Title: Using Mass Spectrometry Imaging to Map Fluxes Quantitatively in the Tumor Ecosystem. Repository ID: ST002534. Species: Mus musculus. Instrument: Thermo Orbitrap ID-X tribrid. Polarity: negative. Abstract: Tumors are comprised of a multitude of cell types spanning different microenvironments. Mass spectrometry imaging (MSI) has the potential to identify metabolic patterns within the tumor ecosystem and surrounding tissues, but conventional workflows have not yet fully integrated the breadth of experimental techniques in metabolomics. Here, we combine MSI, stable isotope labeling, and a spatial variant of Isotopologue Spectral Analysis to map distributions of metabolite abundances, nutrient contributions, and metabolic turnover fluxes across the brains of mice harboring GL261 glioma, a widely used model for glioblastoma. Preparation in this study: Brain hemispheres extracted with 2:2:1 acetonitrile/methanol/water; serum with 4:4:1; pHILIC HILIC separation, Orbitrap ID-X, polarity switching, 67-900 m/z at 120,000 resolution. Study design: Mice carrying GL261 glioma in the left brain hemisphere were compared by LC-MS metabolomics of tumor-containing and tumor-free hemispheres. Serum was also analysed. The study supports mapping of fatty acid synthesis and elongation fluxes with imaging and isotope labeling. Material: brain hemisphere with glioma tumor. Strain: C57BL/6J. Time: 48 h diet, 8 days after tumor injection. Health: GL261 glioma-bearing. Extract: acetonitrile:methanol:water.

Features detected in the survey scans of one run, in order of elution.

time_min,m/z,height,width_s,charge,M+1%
9.61,173.495,5.3e3,60,-,-
9.61,99.020,3.5e3,16,-,-
9.61,121.041,3.4e3,12,-,-
9.61,194.030,2.7e3,33,-,-
9.61,77.970,2.3e3,8,-,-
9.61,274.878,2.2e3,14,-,-
9.61,111.009,1.9e3,47,-,-
9.64,191.020,2.7e4,185,-,-
9.64,86.975,2.1e4,64,-,-
9.64,100.986,5.8e3,16,-,-
9.64,88.988,4.6e3,33,-,-
9.64,112.936,3.1e3,12,-,-
9.64,461.867,3.0e3,10,-,-
9.64,87.003,2.9e3,35,-,-
9.64,74.025,2.6e3,35,-,-
9.67,93.009,2.7e3,27,-,-
9.67,162.982,2.2e3,73,-,-
9.71,94.990,8.4e3,33,-,-
9.71,98.025,4.5e3,43,-,-
9.71,117.929,3.6e3,16,-,-
9.71,560.838,2.7e3,70,-,-
9.74,112.937,2.1e4,10,-,-
9.74,175.960,8.7e3,33,-,-
9.74,123.902,5.9e3,10,-,-
9.74,286.057,3.8e3,10,-,-
9.74,480.032,3.5e3,10,-,-
9.74,726.795,2.6e3,31,-,-
9.74,304.068,2.6e3,10,-,-
9.74,142.051,1.9e3,27,-,-
9.77,92.022,7.5e3,31,-,-
9.77,96.970,5.9e3,23,-,-
9.77,90.028,5.9e3,17,-,-
9.77,115.040,1.9e3,60,-,-
9.80,112.986,1.4e4,73,-,-
9.80,102.056,4.0e3,64,-,-
9.80,117.929,3.9e3,12,-,-
9.80,351.311,2.0e3,25,-,-
9.80,80.975,1.9e3,39,-,-
9.80,327.839,1.8e3,27,-,-
9.80,77.970,1.8e3,19,-,-
9.84,320.062,2.2e4,10,1,14
9.84,327.086,1.2e4,10,-,-
9.84,329.093,1.2e4,10,-,-
9.84,328.089,1.2e4,10,-,-
9.84,496.027,9.7e3,10,1,13
9.84,326.082,8.2e3,10,-,-
9.84,302.052,7.5e3,10,-,-
9.84,325.079,7.4e3,10,-,-
9.84,330.096,6.9e3,10,-,-
9.84,158.950,6.1e3,21,-,-
9.84,83.025,6.1e3,35,-,-
9.84,138.935,6.0e3,31,-,-
9.84,503.050,5.3e3,10,-,-
9.84,157.123,5.0e3,33,1,14
9.84,504.053,4.6e3,10,-,-
9.84,75.962,4.6e3,23,-,-
9.84,331.099,4.1e3,14,-,-
9.84,85.029,3.9e3,14,-,-
9.84,505.057,3.8e3,14,-,-
9.84,311.082,3.7e3,12,-,-
9.84,324.076,3.6e3,10,-,-
9.84,310.079,3.6e3,12,-,-
9.84,506.060,3.5e3,10,-,-
9.84,309.076,3.4e3,12,-,-
9.84,308.072,3.4e3,8,-,-
9.84,196.036,3.1e3,25,-,-
9.84,312.085,2.9e3,10,-,-
9.84,159.527,2.5e3,10,-,-
9.84,434.833,2.2e3,66,-,-
9.84,307.068,2.2e3,12,-,-
9.84,240.051,2.2e3,10,-,-
9.84,507.064,2.1e3,10,-,-
9.84,501.043,2.1e3,12,-,-
9.84,313.089,2.0e3,10,-,-
9.84,500.041,1.7e3,10,-,-
9.87,87.009,5.9e3,16,-,-
9.87,75.009,3.9e3,39,-,-
9.87,90.971,3.8e3,10,-,-
9.87,502.047,3.2e3,12,-,-
9.87,125.900,3.0e3,43,-,-
9.87,117.019,2.6e3,49,-,-
9.87,116.072,1.9e3,12,-,-
9.87,323.072,1.9e3,12,-,-
9.90,100.986,6.4e3,25,-,-
9.90,121.041,3.5e3,14,-,-
9.90,760.903,2.1e3,29,-,-
9.90,106.965,1.9e3,29,-,-
9.93,93.001,3.1e4,14,-,-
9.93,92.034,3.0e4,21,-,-
9.93,116.928,2.5e4,8,-,-
9.93,105.936,6.9e3,27,-,-
9.93,134.047,5.0e3,52,-,-
9.93,746.808,2.0e3,83,-,-
9.93,129.019,1.9e3,8,-,-
9.97,126.905,1.3e4,62,-,-
9.97,93.000,4.4e3,17,-,-
9.97,87.003,3.1e3,25,-,-
9.97,179.056,2.4e3,43,-,-
9.97,666.857,1.8e3,16,-,-
10.00,350.914,1.4e4,14,-,-
10.00,234.920,7.5e3,56,-,-
10.00,608.882,3.2e3,45,-,-
10.00,192.023,1.8e3,29,-,-
10.03,166.054,7.5e3,60,-,-
10.03,572.811,6.9e3,27,-,-
10.03,172.958,4.5e3,43,-,-
10.03,125.900,3.6e3,25,-,-
10.03,148.040,2.6e3,16,-,-
10.03,274.877,2.4e3,35,-,-
10.03,197.040,2.1e3,39,-,-
10.03,372.867,2.1e3,14,-,-
10.03,129.056,1.8e3,121,-,-
10.03,196.926,1.8e3,25,-,-
10.03,143.916,1.8e3,12,-,-
10.06,87.009,6.3e3,14,-,-
10.06,90.028,5.2e3,8,-,-
10.06,91.040,3.9e3,54,-,-
10.06,94.001,2.1e3,39,-,-
10.06,116.959,2.0e3,74,-,-
10.10,117.929,7.4e3,14,-,-
10.10,195.906,7.2e3,16,-,-
10.10,96.960,5.7e3,23,-,-
10.10,272.883,5.2e3,14,-,-
10.10,172.958,5.1e3,10,-,-
10.10,351.311,3.8e3,12,-,-
10.10,196.976,3.3e3,12,-,-
10.10,726.795,3.2e3,31,-,-
10.10,114.934,3.1e3,21,-,-
10.10,549.852,2.8e3,8,-,-
10.10,196.895,1.9e3,19,-,-
10.10,101.061,1.9e3,21,-,-
10.13,74.025,2.7e3,16,-,-
10.13,192.911,2.2e3,31,-,-
10.16,99.926,2.4e4,8,-,-
10.16,123.902,7.5e3,16,-,-
10.16,154.947,6.1e3,14,-,-
10.16,75.962,4.9e3,51,-,-
10.16,157.123,4.6e3,14,-,-
10.16,91.031,3.8e3,14,-,-
10.16,174.964,2.1e3,10,-,-
10.16,118.927,1.9e3,31,-,-
10.19,88.040,6.5e3,37,-,-
10.19,90.028,6.2e3,23,-,-
10.19,96.970,6.1e3,43,-,-
10.19,96.977,5.4e3,95,-,-
10.19,88.988,4.2e3,55,-,-
10.19,121.041,3.8e3,10,-,-
10.19,121.029,2.8e3,16,-,-
10.19,162.982,2.3e3,16,-,-
10.19,179.056,2.2e3,18,-,-
10.19,434.833,2.1e3,100,-,-
10.23,92.034,2.8e4,27,-,-
10.23,392.877,2.3e4,228,-,-
10.23,548.867,2.0e4,181,-,-
10.23,312.901,1.1e4,211,-,-
10.23,414.859,7.5e3,215,-,-
10.23,294.890,7.3e3,127,-,-
10.23,570.848,6.2e3,53,-,-
10.23,144.975,4.8e3,154,-,-
10.23,99.020,4.2e3,72,-,-
10.23,92.025,4.2e3,16,-,-
10.23,549.849,4.0e3,78,-,-
10.23,107.934,3.9e3,56,-,-
10.23,130.087,3.4e3,37,-,-
10.23,111.020,2.2e3,16,-,-
10.23,124.040,2.0e3,60,-,-
10.23,648.821,1.9e3,19,-,-
10.26,123.902,9.1e3,29,-,-
10.26,608.884,4.0e3,45,-,-
10.26,118.999,3.8e3,10,-,-
10.26,234.918,2.6e3,12,-,-
10.26,102.020,1.8e3,51,-,-
10.29,350.914,1.6e4,35,-,-
10.29,173.496,5.3e3,25,-,-
10.32,117.929,6.8e3,6,-,-
10.32,195.906,5.8e3,10,-,-
10.32,172.958,5.2e3,10,-,-
10.32,272.883,4.9e3,8,-,-
10.32,90.971,4.2e3,23,-,-
10.32,80.965,3.1e3,76,-,-
10.32,114.934,2.6e3,8,-,-
10.32,245.879,2.1e3,14,-,-
10.32,655.866,2.1e3,12,-,-
10.32,87.003,2.0e3,12,-,-
10.36,75.009,3.8e3,35,-,-
10.36,748.778,1.8e3,54,-,-
10.39,166.054,7.3e3,57,-,-
10.39,87.009,6.3e3,18,-,-
10.39,100.986,6.3e3,14,-,-
10.39,550.831,5.7e3,115,-,-
10.39,157.949,5.4e3,16,-,-
10.39,178.051,3.9e3,86,-,-
10.39,121.029,3.0e3,14,-,-
10.39,726.795,2.7e3,18,-,-
10.39,632.777,1.9e3,29,-,-
10.42,112.052,1.7e4,132,1,6
10.42,94.990,9.0e3,35,-,-
10.42,133.014,6.6e3,16,-,-
10.42,85.030,5.0e3,37,-,-
10.42,92.025,3.8e3,14,-,-
10.42,148.040,3.1e3,35,-,-
10.42,390.878,2.4e3,59,-,-
10.42,326.846,2.2e3,14,-,-
10.42,162.982,2.0e3,12,-,-
10.42,166.957,1.7e3,53,-,-
10.45,91.031,3.5e3,14,-,-
10.45,118.918,2.2e3,27,-,-
10.49,83.025,6.9e3,39,-,-
10.49,90.971,4.9e3,31,-,-
10.52,93.001,3.3e4,33,-,-
10.52,112.986,1.5e4,76,-,-
10.52,98.025,4.3e3,21,-,-
10.52,74.025,2.7e3,20,-,-
10.52,82.030,1.8e3,82,-,-
10.55,238.892,4.6e3,14,-,-
10.55,107.934,3.3e3,10,-,-
10.55,91.040,3.3e3,43,-,-
10.58,87.009,5.8e3,20,-,-
10.58,157.123,5.3e3,37,-,-
10.58,116.072,2.3e3,51,-,-
10.58,74.994,1.9e3,55,-,-
10.62,95.980,8.7e3,76,-,-
10.62,121.029,2.9e3,10,-,-
10.62,142.051,2.3e3,43,-,-
10.65,126.905,1.3e4,158,-,-
10.65,99.926,9.2e3,8,-,-
10.65,92.022,7.5e3,29,-,-
10.65,90.028,5.1e3,23,-,-
10.65,121.041,3.8e3,25,-,-
10.65,154.947,3.8e3,45,-,-
10.65,236.920,2.8e3,105,-,-
10.65,196.926,2.0e3,47,-,-
10.68,93.001,3.5e4,20,-,-
10.68,175.960,7.9e3,27,-,-
10.68,88.040,6.4e3,14,-,-
10.68,107.934,4.2e3,10,-,-
10.68,724.831,4.0e3,93,-,-
10.68,91.031,3.1e3,16,-,-
10.68,80.965,3.1e3,18,-,-
10.68,726.794,2.7e3,23,-,-
10.68,192.023,1.8e3,59,-,-
10.68,196.036,1.7e3,33,-,-
10.71,78.957,2.2e3,23,-,-
10.75,121.041,3.8e3,31,-,-
10.75,121.029,2.9e3,12,-,-
10.75,77.970,2.1e3,29,-,-
10.75,93.009,2.0e3,22,-,-
10.78,91.021,1.9e4,12,-,-
10.78,133.014,7.1e3,25,-,-
10.78,92.022,6.9e3,8,-,-
10.78,91.031,3.3e3,10,-,-
10.78,74.025,2.9e3,14,-,-
10.78,594.796,2.6e3,80,-,-
10.78,87.004,2.5e3,29,-,-
10.78,242.978,2.0e3,10,-,-
10.81,89.023,9.8e3,10,-,-
10.81,125.900,3.5e3,25,-,-
10.84,350.914,1.3e4,49,-,-
10.88,173.494,5.2e3,39,-,-
10.88,117.019,2.2e3,20,-,-
10.91,99.926,1.2e4,8,-,-
10.91,95.980,8.3e3,21,-,-
10.91,234.920,7.6e3,21,-,-
10.91,116.927,7.5e3,8,-,-
10.91,134.047,4.8e3,49,-,-
10.91,117.929,3.8e3,8,-,-
10.91,272.883,2.6e3,8,-,-
10.91,105.044,1.7e3,23,-,-
10.94,90.028,5.1e3,8,-,-
10.94,87.003,2.3e3,8,-,-
10.94,74.025,2.3e3,8,-,-
10.94,200.953,2.2e3,14,-,-
10.97,88.040,6.5e3,16,-,-
10.97,96.977,5.4e3,39,-,-
10.97,158.950,5.1e3,21,-,-
10.97,157.949,4.0e3,16,-,-
10.97,142.051,2.1e3,16,-,-
11.01,92.022,8.1e3,18,-,-
11.01,87.009,5.8e3,23,-,-
11.01,80.965,2.8e3,8,-,-
11.01,93.009,2.0e3,14,-,-
11.04,92.034,2.5e4,14,-,-
11.04,100.986,7.4e3,18,-,-
11.04,75.009,3.5e3,21,-,-
11.07,175.960,7.2e3,63,-,-
11.07,133.014,7.2e3,19,-,-
11.07,145.098,7.0e3,14,-,-
11.07,157.123,4.5e3,39,-,-
11.07,90.971,4.2e3,21,-,-
11.07,87.003,2.5e3,14,-,-
11.07,200.953,2.5e3,14,-,-
11.07,461.867,2.4e3,67,2,32
11.07,97.041,2.2e3,18,-,-
11.07,116.072,2.2e3,19,-,-
11.10,252.934,1.8e4,205,-,-
11.10,330.911,1.2e4,166,-,-
11.10,88.040,6.7e3,8,-,-
11.10,178.051,3.7e3,21,-,-
11.10,80.965,3.2e3,37,-,-
11.10,162.982,2.4e3,59,-,-
11.10,343.044,2.4e3,14,-,-
11.10,115.040,2.3e3,14,-,-
11.10,111.020,2.0e3,64,-,-
11.10,472.858,2.0e3,29,-,-
11.10,82.030,1.9e3,27,-,-
11.14,107.934,4.6e3,29,-,-
11.14,130.087,3.4e3,27,-,-
11.17,90.028,5.8e3,12,-,-
11.17,117.929,4.9e3,10,-,-
11.17,195.906,4.8e3,8,-,-
11.17,75.962,4.3e3,23,-,-
11.17,172.958,3.9e3,57,-,-
11.17,102.056,3.8e3,59,-,-
11.17,272.883,3.8e3,6,-,-
11.17,74.025,2.9e3,16,-,-
11.17,78.957,2.2e3,18,-,-
11.17,632.779,2.0e3,43,-,-
11.17,275.882,1.9e3,19,-,-
11.20,394.872,3.9e3,135,-,-
11.20,88.988,3.6e3,14,-,-
11.20,124.040,2.5e3,33,-,-
11.23,91.021,2.8e4,8,-,-
11.23,234.920,8.0e3,33,-,-
11.27,90.028,5.4e3,8,-,-
11.27,75.962,4.5e3,28,-,-
11.27,135.045,2.2e3,43,-,-
11.27,117.019,2.2e3,25,-,-
11.27,116.072,2.0e3,8,-,-
11.30,83.025,5.9e3,16,-,-
11.30,173.496,5.2e3,25,-,-
11.30,85.030,4.2e3,74,-,-
11.30,91.040,3.7e3,35,-,-
11.33,176.961,7.4e3,12,-,-
11.33,235.923,4.6e3,232,-,-
11.33,116.035,2.2e3,61,-,-
11.33,726.795,2.1e3,67,-,-
11.33,568.841,1.9e3,31,-,-
11.40,112.052,1.6e4,72,1,6
11.40,95.980,8.9e3,102,-,-
11.40,125.900,5.3e3,51,-,-
11.40,724.831,4.1e3,35,-,-
11.40,121.041,3.9e3,18,-,-
11.40,130.087,3.3e3,24,-,-
11.40,74.025,3.0e3,57,-,-
11.40,236.920,2.3e3,22,-,-
11.40,192.023,2.0e3,16,-,-
11.43,133.014,7.5e3,8,-,-
11.43,173.104,6.3e3,10,1,18
11.43,96.970,4.7e3,113,-,-
11.43,99.926,4.3e3,12,-,-
11.46,94.990,7.0e3,33,-,-
11.46,99.020,4.2e3,84,-,-
11.46,131.083,3.0e3,16,-,-
11.46,96.960,2.9e3,28,-,-
11.46,142.051,2.5e3,20,-,-
11.50,166.054,7.6e3,43,-,-
11.50,96.009,2.9e3,39,-,-
11.50,94.001,2.2e3,29,-,-
11.50,388.877,2.1e3,94,-,-
11.53,93.001,3.8e4,27,-,-
11.53,148.040,3.5e3,84,-,-
11.53,124.040,2.0e3,18,-,-
11.56,92.034,2.6e4,43,-,-
11.56,86.975,1.8e4,310,-,-
11.56,92.022,8.6e3,45,-,-
11.56,115.040,1.9e3,28,-,-
11.59,102.056,4.3e3,20,-,-
11.59,116.072,1.8e3,22,-,-
11.63,87.009,6.1e3,28,-,-
11.63,98.025,5.5e3,22,-,-
11.63,107.934,5.0e3,26,-,-
11.63,121.041,4.5e3,16,-,-
11.63,91.040,4.2e3,39,-,-
11.63,746.810,2.5e3,47,-,-
11.66,584.937,2.0e3,55,-,-
11.69,91.021,3.0e4,16,-,-
11.69,94.991,6.6e3,10,-,-
11.69,93.000,6.1e3,14,-,-
11.69,90.971,4.9e3,20,-,-
11.69,608.883,3.9e3,96,-,-
11.69,560.838,2.5e3,49,-,-
11.69,666.856,2.1e3,16,-,-
11.69,528.890,1.8e3,16,-,-
11.73,234.920,7.6e3,23,-,-
11.73,157.123,5.0e3,49,-,-
11.73,724.831,3.8e3,57,-,-
11.73,214.933,1.9e3,29,-,-
11.73,116.072,1.9e3,20,-,-
11.73,482.845,1.8e3,33,-,-
11.76,87.009,5.8e3,23,-,-
11.76,102.056,2.9e3,14,-,-
11.76,74.991,2.6e3,67,-,-
11.76,760.902,2.5e3,61,-,-
11.76,236.920,2.2e3,74,-,-
11.79,83.025,6.0e3,16,-,-
11.79,75.962,3.8e3,12,-,-
11.82,133.014,8.2e3,35,-,-
11.82,154.947,5.4e3,10,-,-
11.82,172.958,5.0e3,6,-,-
11.82,158.950,5.0e3,18,-,-
